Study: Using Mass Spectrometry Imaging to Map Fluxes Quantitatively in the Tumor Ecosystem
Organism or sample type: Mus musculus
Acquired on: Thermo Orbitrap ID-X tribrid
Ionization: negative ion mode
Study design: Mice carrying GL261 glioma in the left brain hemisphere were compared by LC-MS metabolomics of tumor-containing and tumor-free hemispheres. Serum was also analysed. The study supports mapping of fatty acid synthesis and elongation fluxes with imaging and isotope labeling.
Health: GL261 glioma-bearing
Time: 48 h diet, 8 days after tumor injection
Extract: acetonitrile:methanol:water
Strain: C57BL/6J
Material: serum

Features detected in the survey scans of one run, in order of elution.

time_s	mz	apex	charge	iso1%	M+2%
511	714.824	1.0e4	-	-	-
511	725.814	9.3e3	-	-	-
511	790.833	9.1e3	-	-	-
511	284.270	7.9e3	-	-	-
511	614.869	4.2e3	-	-	-
511	471.855	4.1e3	-	-	-
511	135.046	3.1e3	-	-	-
511	200.955	3.0e3	-	-	-
513	174.953	3.1e4	-	-	-
513	291.997	6.0e3	-	-	-
513	315.851	5.0e3	-	-	-
513	819.860	4.0e3	-	-	-
513	350.940	2.9e3	-	-	-
515	626.842	2.0e4	1	13	-
515	288.988	7.9e3	-	-	-
515	281.252	7.9e3	-	-	-
515	191.015	6.9e3	-	-	-
515	350.936	6.3e3	-	-	-
515	290.994	6.2e3	-	-	-
515	289.991	5.9e3	-	-	-
515	801.823	4.4e3	-	-	-
515	193.032	4.1e3	-	-	-
515	293.001	2.8e3	-	-	-
518	111.009	4.4e4	-	-	-
518	197.040	3.5e4	-	-	-
518	112.012	3.3e4	-	-	-
518	113.016	2.6e4	-	-	-
518	114.019	1.4e4	-	-	-
518	366.984	1.1e4	-	-	-
518	87.009	9.3e3	-	-	-
518	367.988	8.0e3	-	-	-
518	713.842	7.3e3	-	-	-
518	368.991	6.7e3	-	-	-
518	369.995	6.4e3	-	-	-
518	115.022	4.9e3	-	-	-
518	290.997	4.8e3	-	-	-
518	200.953	4.3e3	-	-	-
518	289.993	3.3e3	-	-	-
518	370.998	3.3e3	-	-	-
518	292.000	2.8e3	-	-	-
520	196.037	1.5e5	1	8	-
520	403.833	1.8e4	-	-	-
520	579.798	5.4e3	-	-	-
520	194.036	4.2e3	-	-	-
520	216.934	3.6e3	-	-	-
520	542.950	3.1e3	-	-	-
520	175.031	3.1e3	-	-	-
522	191.025	5.5e3	-	-	-
522	114.020	5.0e3	-	-	-
522	843.806	3.1e3	-	-	-
522	173.009	3.0e3	-	-	-
524	351.311	1.0e4	-	-	-
524	116.929	8.0e3	-	-	-
524	430.290	5.7e3	-	-	-
524	255.226	4.5e3	-	-	-
524	842.823	3.2e3	-	-	-
524	824.787	2.8e3	-	-	-
526	156.954	6.2e3	-	-	-
526	173.424	4.1e3	-	-	-
528	450.876	7.2e3	-	-	-
528	667.842	3.2e3	-	-	-
531	194.928	8.4e4	-	-	-
531	637.832	1.0e4	-	-	-
531	176.936	6.6e3	-	-	-
531	825.771	3.9e3	-	-	-
531	526.906	3.2e3	-	-	-
533	374.867	1.2e4	-	-	-
533	538.859	1.1e4	-	-	-
533	281.251	9.1e3	-	-	-
533	813.796	7.9e3	-	-	-
533	643.895	6.7e3	-	-	-
533	854.797	2.9e3	-	-	-
535	550.832	3.6e4	1	8	-
535	195.035	1.3e4	-	-	-
535	350.910	8.4e3	-	-	-
535	655.869	7.7e3	-	-	-
535	743.851	6.9e3	-	-	-
535	754.842	5.7e3	-	-	-
535	649.805	4.9e3	-	-	-
535	452.845	4.3e3	-	-	-
535	632.781	3.3e3	-	-	-
535	393.880	2.8e3	-	-	-
535	272.917	2.7e3	-	-	-
537	724.833	1.9e4	-	-	-
537	610.799	4.7e3	-	-	-
537	537.875	4.3e3	-	-	-
537	482.846	4.0e3	-	-	-
537	742.869	3.8e3	-	-	-
537	755.824	3.5e3	-	-	-
539	174.963	3.3e4	-	-	-
539	350.935	7.7e3	-	-	-
539	116.073	5.9e3	-	-	-
539	255.242	4.7e3	-	-	-
539	272.934	4.3e3	-	-	-
539	830.850	3.1e3	-	-	-
542	549.850	1.8e4	-	-	-
542	625.859	9.5e3	-	-	-
542	638.815	7.4e3	-	-	-
542	96.970	3.8e3	-	-	-
542	203.937	3.3e3	-	-	-
